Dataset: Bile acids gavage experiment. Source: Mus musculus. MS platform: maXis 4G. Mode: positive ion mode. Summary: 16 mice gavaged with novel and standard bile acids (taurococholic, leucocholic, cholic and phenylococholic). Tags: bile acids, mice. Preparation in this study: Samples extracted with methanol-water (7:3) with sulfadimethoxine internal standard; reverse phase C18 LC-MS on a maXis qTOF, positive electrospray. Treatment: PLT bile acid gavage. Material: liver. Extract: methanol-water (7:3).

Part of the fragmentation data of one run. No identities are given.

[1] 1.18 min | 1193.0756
272.080 25
896.275 5
900.329 6
935.735 7
943.993 100
944.990 19
975.275 7
1081.744 7

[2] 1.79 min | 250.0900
140.899 6
152.948 10
164.981 5
178.901 6
180.923 6
190.969 5
198.931 39
199.909 6
214.910 5
230.990 6
234.954 100

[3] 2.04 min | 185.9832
84.965 12
88.958 15
97.964 18
106.967 12
116.933 13
118.934 12
120.956 23
133.983 38
134.942 10
142.986 30
152.954 23
170.963 19
174.982 100
176.983 20

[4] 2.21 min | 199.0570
78.992 9
96.997 7
112.931 6
138.952 50
140.960 6
142.025 6
156.958 13
169.069 6
174.975 100
175.976 7
176.980 31
188.058 6
192.982 10
194.991 16

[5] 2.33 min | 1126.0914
159.093 5
188.071 79
189.067 9
190.086 4
203.050 5
205.099 100
206.103 5
207.110 6
227.073 8
789.973 5
922.013 16
923.017 5
943.972 7
954.014 4

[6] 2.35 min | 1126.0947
188.072 90
189.074 14
205.060 4
205.099 100
206.099 17
223.111 4
606.500 5
748.299 5
851.025 4
854.299 6
920.786 6
921.996 19
923.042 5

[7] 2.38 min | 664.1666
159.062 10
177.033 10
183.042 17
293.097 29
325.101 11
437.148 85
438.153 27
439.150 11
535.123 22
548.178 15
566.197 100
567.197 32
568.198 17
622.023 17

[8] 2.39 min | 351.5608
84.050 24
130.053 23
181.062 100
187.037 18
190.962 18
199.072 20
211.071 38
233.045 17
257.077 36
265.085 23
283.095 23
301.105 26
331.046 19
349.053 28

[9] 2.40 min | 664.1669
177.033 17
184.100 11
231.044 14
259.111 13
293.098 37
437.150 100
438.154 22
439.147 12
535.132 9
548.182 11
566.191 87
567.195 25
568.194 15
664.170 20

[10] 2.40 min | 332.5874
84.050 15
84.087 14
88.028 14
130.054 60
131.049 18
177.034 29
184.099 35
213.122 19
231.046 13
243.041 16
261.129 100
291.082 15
292.091 26
293.095 20

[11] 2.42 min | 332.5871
84.049 32
130.053 62
131.051 15
142.092 29
177.035 35
184.098 29
213.124 15
243.044 16
259.112 13
261.126 100
262.127 15
291.084 28
292.089 39
293.097 19

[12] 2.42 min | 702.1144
136.064 7
363.053 5
415.055 6
429.021 21
447.039 26
449.024 8
470.034 5
474.084 6
516.058 10
573.071 20
604.134 8
643.993 6
684.107 11
702.117 100
